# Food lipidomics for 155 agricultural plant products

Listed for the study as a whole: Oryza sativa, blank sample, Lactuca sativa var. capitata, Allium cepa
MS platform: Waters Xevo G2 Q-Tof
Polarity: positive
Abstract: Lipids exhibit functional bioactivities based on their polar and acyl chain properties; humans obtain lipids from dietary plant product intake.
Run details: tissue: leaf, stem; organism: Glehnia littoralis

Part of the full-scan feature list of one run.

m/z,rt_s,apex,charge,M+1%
882.7314,435,1.9e3,1,58
937.7859,435,7.6e2,-,-
170.1268,435,7.3e2,-,-
919.7579,435,6.8e2,-,-
853.7121,435,6.6e2,1,75
425.3851,435,6.3e2,-,-
1451.9970,435,4.8e2,-,-
1471.9923,435,4.4e2,-,-
960.8586,435,3.9e2,-,-
691.5982,435,3.4e2,-,-
1049.9233,435,3.4e2,-,-
301.2212,435,2.9e2,-,-
862.7589,436,1.8e3,-,-
1470.0294,436,1.3e3,1,29
690.5015,436,1.2e3,-,-
782.5645,436,1.0e3,1,51
894.7724,436,8.5e2,-,-
1013.8600,436,8.4e2,-,-
169.1326,436,7.8e2,-,-
1006.8287,436,5.8e2,-,-
630.5729,436,5.7e2,-,-
764.5956,436,4.1e2,-,-
1014.8935,436,4.0e2,-,-
903.7716,436,3.4e2,-,-
1008.8178,436,9.0e2,-,-
1253.0263,436,7.5e2,-,-
763.6087,436,7.2e2,-,-
188.9577,436,7.1e2,-,-
613.5604,436,6.5e2,-,-
1274.0049,436,6.3e2,-,-
1033.8571,436,6.1e2,-,-
849.7892,436,5.9e2,-,-
899.7974,436,4.8e2,-,-
893.5479,436,4.4e2,-,-
869.7746,436,4.3e2,-,-
960.8739,436,3.0e2,-,-
878.7451,436,1.7e3,-,-
959.8476,436,1.5e3,-,-
595.4814,436,1.3e3,-,-
880.7181,436,1.2e3,-,-
1022.8474,436,1.1e3,-,-
1039.8967,436,1.0e3,-,-
147.9300,436,8.9e2,-,-
920.7481,436,8.1e2,-,-
771.6885,436,7.4e2,-,-
748.6230,436,7.1e2,-,-
1225.0273,436,5.9e2,1,75
975.8250,436,5.8e2,1,87
1004.8610,436,5.1e2,-,-
901.7505,436,5.0e2,-,-
880.7702,436,3.5e2,-,-
862.6107,436,1.7e3,-,-
937.8243,436,1.4e3,-,-
736.6835,436,1.2e3,1,43
791.6632,436,7.6e2,-,-
861.7586,436,5.4e2,-,-
726.6506,436,5.2e2,-,-
778.6537,436,5.0e2,-,-
1083.9093,436,4.7e2,-,-
1000.8697,436,4.3e2,-,-
884.7091,436,3.5e2,-,-
807.7361,437,1.3e3,-,-
881.7445,437,7.6e2,-,-
849.7724,437,6.7e2,-,-
677.6206,437,6.3e2,-,-
768.6332,437,5.0e2,-,-
125.1064,437,4.8e2,-,-
1028.8475,437,4.8e2,-,-
923.8079,437,3.9e2,-,-
711.5928,437,3.3e2,-,-
947.7906,437,2.8e2,-,-
545.5019,437,1.8e3,1,51
1009.8469,437,1.1e3,-,-
1468.9984,437,8.5e2,-,-
967.8352,437,7.9e2,-,-
722.6518,437,6.7e2,-,-
339.3134,437,5.8e2,-,-
925.8206,437,5.5e2,-,-
207.1586,437,5.3e2,-,-
704.6481,437,4.5e2,-,-
903.8031,437,4.4e2,-,-
1273.0146,437,4.0e2,-,-
938.8110,437,1.5e3,-,-
863.6166,437,1.5e3,-,-
758.5610,437,1.3e3,-,-
391.2833,437,1.3e3,-,-
425.3768,437,1.1e3,-,-
1032.8345,437,1.0e3,1,40
752.6720,437,8.7e2,-,-
1022.8801,437,6.0e2,-,-
915.7828,437,4.0e2,-,-
939.8261,438,8.8e2,-,-
882.7477,438,8.5e2,-,-
983.8152,438,8.2e2,-,-
1223.0023,438,7.6e2,-,-
407.3615,438,7.1e2,-,-
190.9573,438,6.9e2,-,-
1007.8331,438,5.6e2,-,-
1036.8850,438,5.4e2,-,-
691.5022,438,4.7e2,-,-
710.6552,438,4.4e2,-,-
409.3726,438,3.6e2,-,-
958.8599,438,1.4e3,1,56
1223.9830,438,9.3e2,-,-
863.5969,438,6.8e2,-,-
691.5168,438,6.3e2,-,-
863.6395,438,6.3e2,-,-
129.1020,438,6.2e2,-,-
171.1409,438,5.1e2,-,-
902.7761,439,1.3e3,1,58
913.7728,439,8.0e2,-,-
910.7684,439,6.7e2,-,-
613.5513,439,5.9e2,-,-
870.7003,439,5.7e2,1,88
183.1479,439,3.0e2,-,-
1295.0418,439,2.9e2,-,-
629.5624,440,1.4e3,-,-
748.6010,440,1.2e3,-,-
1003.8493,440,1.1e3,-,-
897.6753,440,8.7e2,-,-
677.5923,440,7.0e2,-,-
899.7807,440,6.2e2,-,-
906.7635,440,5.4e2,-,-
908.7553,441,1.9e3,-,-
888.7965,441,1.9e3,-,-
872.5705,441,7.2e2,-,-
937.7498,441,6.6e2,-,-
189.1629,441,6.3e2,-,-
177.1623,441,5.3e2,-,-
852.7391,441,3.6e2,-,-
820.7516,441,2.8e2,-,-
907.7533,442,2.0e3,-,-
887.8020,442,2.0e3,-,-
1038.8794,442,1.9e3,1,81
742.6762,442,1.4e3,-,-
750.6679,442,1.3e3,-,-
170.1292,442,1.3e3,-,-
848.7638,442,9.8e2,-,-
826.7773,442,9.7e2,-,-
798.7521,442,5.9e2,-,-
788.7537,442,4.2e2,-,-
799.7380,442,3.8e2,-,-
767.7234,443,1.5e3,-,-
749.6360,443,8.0e2,-,-
702.6429,443,7.5e2,-,-
1065.8584,443,7.4e2,-,-
760.5807,443,6.5e2,-,-
863.7649,443,5.5e2,-,-
1007.8253,443,4.5e2,-,-
301.2218,443,2.6e2,-,-
948.7630,445,1.2e3,-,-
893.5426,445,9.8e2,-,-
919.7494,445,9.8e2,-,-
914.6513,445,7.8e2,-,-
861.7391,445,7.6e2,-,-
1067.8646,445,6.1e2,-,-
1225.0082,445,3.7e2,-,-
958.8286,445,3.0e2,-,-
914.7802,447,1.9e3,-,-
937.8007,447,1.4e3,-,-
149.9307,447,9.2e2,-,-
1468.0380,447,6.8e2,-,-
1032.8223,447,5.9e2,-,-
949.7806,447,5.1e2,-,-
1065.8948,447,4.9e2,-,-
950.7723,447,4.7e2,-,-
967.8185,449,1.5e3,-,-
898.7854,449,8.2e2,-,-
534.4257,449,4.5e2,-,-
740.6877,449,2.6e2,-,-
1037.8762,451,1.4e3,-,-
199.1697,451,7.3e2,-,-
169.1357,451,5.0e2,-,-
763.6584,451,4.7e2,-,-
864.7836,451,3.5e2,-,-
871.5580,452,1.3e3,-,-
992.8250,452,8.0e2,-,-
986.8772,452,6.6e2,-,-
1238.0305,452,6.3e2,-,-
1021.8521,452,4.2e2,-,-
1255.0466,452,4.0e2,-,-
1013.7877,454,1.9e3,1,36
1251.0229,454,1.9e3,1,88
1038.8817,454,1.6e3,-,-
783.6451,454,1.5e3,-,-
834.7655,454,1.1e3,1,61
985.8436,454,6.8e2,-,-
887.7879,454,6.6e2,-,-
873.5614,454,4.3e2,-,-
1087.8686,454,2.6e2,-,-
872.5865,455,8.6e2,-,-
783.7245,455,7.9e2,-,-
714.4977,455,5.4e2,-,-
1126.9453,455,4.1e2,-,-
392.2887,455,3.8e2,-,-
1039.8683,456,1.5e3,-,-
980.8333,456,1.4e3,1,69
758.5607,456,1.2e3,1,62
754.6965,456,9.2e2,-,-
1100.7216,456,6.5e2,-,-
1138.9407,456,5.8e2,-,-
767.6835,456,5.6e2,-,-
832.7421,456,5.1e2,-,-
135.1156,456,3.2e2,-,-
1252.0531,458,1.8e3,-,-
203.1774,458,9.7e2,-,-
1237.0459,458,8.1e2,-,-
444.3763,458,7.5e2,-,-
171.1490,458,3.6e2,-,-
911.7889,460,1.9e3,-,-
928.7923,460,1.6e3,1,89
690.5021,460,1.4e3,-,-
984.8221,460,9.3e2,-,-
554.4455,460,8.5e2,-,-
873.6851,460,7.6e2,1,63
1254.0402,460,7.2e2,-,-
1097.7182,460,4.3e2,-,-
553.4413,462,1.2e3,-,-
939.7908,462,1.1e3,-,-
911.7522,462,8.4e2,-,-
439.3926,464,1.5e3,-,-
968.7769,464,7.5e2,-,-
744.6753,464,5.6e2,-,-
947.7566,464,3.8e2,-,-
924.7695,466,1.6e3,-,-
920.7575,466,1.3e3,-,-
421.3796,466,9.4e2,-,-
847.7635,468,1.8e3,-,-
613.5625,468,1.7e3,-,-
782.5723,468,8.6e2,-,-
1116.9899,468,6.1e2,-,-
998.7997,468,5.2e2,-,-
681.6089,468,3.9e2,-,-
409.3832,470,2.1e3,-,-
217.1940,470,1.9e3,-,-
327.3034,470,1.8e3,-,-
149.1318,470,1.7e3,-,-
191.1792,470,1.7e3,-,-
231.2104,470,1.3e3,-,-
257.2262,470,1.2e3,-,-
407.3632,470,1.2e3,-,-
748.6201,470,1.1e3,-,-
780.6997,470,9.4e2,-,-
1053.8716,470,8.1e2,-,-
203.1795,472,2.2e3,-,-
163.1489,472,2.1e3,-,-
217.1961,472,2.0e3,-,-
177.1640,472,1.8e3,-,-
942.7925,472,1.2e3,-,-
947.7846,472,9.7e2,-,-
1022.8983,472,9.5e2,-,-
877.8042,472,9.2e2,-,-
949.7833,472,8.4e2,-,-
169.1339,472,5.8e2,-,-
109.1018,472,5.5e2,-,-
1265.0784,472,3.6e2,-,-
763.6010,475,1.5e3,-,-
909.7422,475,1.5e3,-,-
987.8342,475,1.2e3,-,-
714.5007,475,1.0e3,-,-
1007.8323,475,7.0e2,-,-
1000.8411,477,1.8e3,-,-
839.7616,477,1.7e3,-,-
1001.8201,477,1.0e3,-,-
613.5416,477,8.6e2,-,-
1279.0521,477,7.9e2,1,66
1005.8679,477,6.0e2,-,-
690.5120,477,5.8e2,-,-
880.7470,479,1.6e3,-,-
1026.8819,479,1.6e3,-,-
970.8094,479,1.6e3,-,-
980.8187,479,6.7e2,-,-
852.7925,481,2.1e3,1,62
901.7989,481,1.8e3,-,-
794.7151,481,1.1e3,-,-
953.8276,481,1.1e3,-,-
954.7929,481,8.6e2,-,-
985.8199,481,7.0e2,-,-
1040.8610,481,3.9e2,-,-
981.8187,482,7.4e2,-,-
190.9609,482,6.1e2,-,-
1078.8840,482,6.0e2,-,-
745.6794,482,5.6e2,-,-
1052.8931,482,3.9e2,-,-
926.8085,484,2.0e3,-,-
928.7946,484,1.3e3,-,-
1018.8623,484,1.1e3,-,-
948.7728,484,7.5e2,-,-
1039.8846,484,6.6e2,-,-
155.1203,484,3.0e2,-,-
963.7989,486,1.3e3,-,-
759.5640,486,7.2e2,-,-
682.6513,488,1.6e3,-,-
395.3661,488,1.4e3,-,-
203.1783,488,1.3e3,-,-
808.7514,488,1.1e3,-,-
809.7445,488,9.4e2,-,-
782.7097,488,8.7e2,-,-
191.1837,488,7.0e2,-,-
903.8277,489,2.0e3,-,-
1023.8886,489,1.8e3,-,-
1022.8837,489,1.3e3,-,-
795.7176,489,1.2e3,-,-
1238.0481,489,1.1e3,-,-
537.4352,489,1.1e3,-,-
907.8149,489,7.2e2,-,-
758.5570,489,7.2e2,-,-
919.8205,489,5.5e2,-,-
427.3737,489,5.3e2,-,-
982.8270,489,3.8e2,-,-
183.1495,489,3.6e2,-,-
691.5110,489,3.3e2,-,-
1008.8563,492,1.6e3,-,-
808.7229,492,7.6e2,-,-
872.5647,493,1.5e3,-,-
929.8100,493,1.2e3,-,-
974.8307,493,1.0e3,-,-
169.1361,493,6.9e2,-,-
676.6112,493,5.6e2,-,-
961.8250,493,5.5e2,-,-
1259.0366,493,5.3e2,-,-
917.8419,493,4.2e2,-,-
285.2594,493,3.5e2,-,-
1017.8692,495,5.1e2,-,-
1041.8858,495,4.2e2,-,-
1039.8374,495,4.0e2,-,-
1014.8711,497,1.8e3,1,57
969.8535,497,9.2e2,-,-
797.7225,497,7.9e2,-,-
984.9155,499,1.7e3,-,-
704.6444,499,1.1e3,-,-
1029.8822,499,1.0e3,-,-
203.1815,499,5.4e2,-,-
976.8709,499,3.4e2,-,-
1257.0085,501,1.9e3,-,-
796.7355,501,1.9e3,-,-
697.6174,501,1.8e3,1,71
998.8657,501,1.2e3,-,-
936.7748,501,1.2e3,-,-
1034.9482,501,8.5e2,-,-
704.6137,501,7.1e2,-,-
1013.9024,501,6.8e2,-,-
1058.9422,501,5.7e2,-,-
971.8867,501,5.4e2,-,-
217.1951,501,5.2e2,-,-
475.4225,501,5.1e2,-,-
956.8890,501,5.1e2,-,-
811.7410,501,5.0e2,-,-
903.6198,501,4.3e2,-,-
985.8930,503,1.9e3,1,39
1032.9053,503,1.4e3,1,81
782.5478,503,7.8e2,-,-
149.1329,503,3.4e2,-,-
673.5845,505,2.1e3,-,-
1035.8800,505,1.4e3,-,-
731.6351,505,1.3e3,-,-
545.5035,505,1.1e3,-,-
1209.0252,505,1.1e3,-,-
170.1256,505,1.0e3,-,-
1237.0448,505,9.5e2,-,-
901.6039,505,9.3e2,-,-
546.5092,505,8.8e2,-,-
904.8327,505,8.6e2,-,-
945.8665,505,7.8e2,-,-
982.8401,505,4.8e2,-,-
1023.8791,505,4.8e2,-,-
822.7513,507,2.1e3,1,58
976.8224,507,1.8e3,1,97
1035.8573,507,1.4e3,-,-
953.8301,507,1.3e3,-,-
690.4991,507,9.7e2,-,-
956.8590,507,9.6e2,-,-
999.8051,507,5.5e2,-,-
1242.9994,507,5.4e2,-,-
864.7866,507,3.6e2,-,-
1248.0154,507,3.6e2,-,-
1207.9869,508,1.6e3,1,43
391.2783,508,1.5e3,-,-
953.7940,508,8.6e2,-,-
1007.8200,508,6.2e2,-,-
1244.0315,508,5.5e2,-,-
857.7719,508,4.0e2,-,-
918.8064,510,1.8e3,-,-
862.7823,510,1.7e3,-,-
1054.8132,510,1.2e3,-,-
982.8865,510,1.0e3,-,-
951.8141,510,6.3e2,-,-
871.5711,510,5.9e2,-,-
747.7015,510,4.0e2,-,-
536.4353,511,8.8e2,-,-
978.8665,511,8.8e2,-,-
747.6834,511,4.6e2,-,-
810.7524,512,2.1e3,1,55
1004.8762,512,7.7e2,1,100
962.8317,512,5.4e2,-,-
816.7107,512,4.0e2,-,-
946.8650,512,3.6e2,-,-
190.9575,513,7.8e2,-,-
804.7482,513,5.9e2,-,-
985.9051,513,5.8e2,-,-
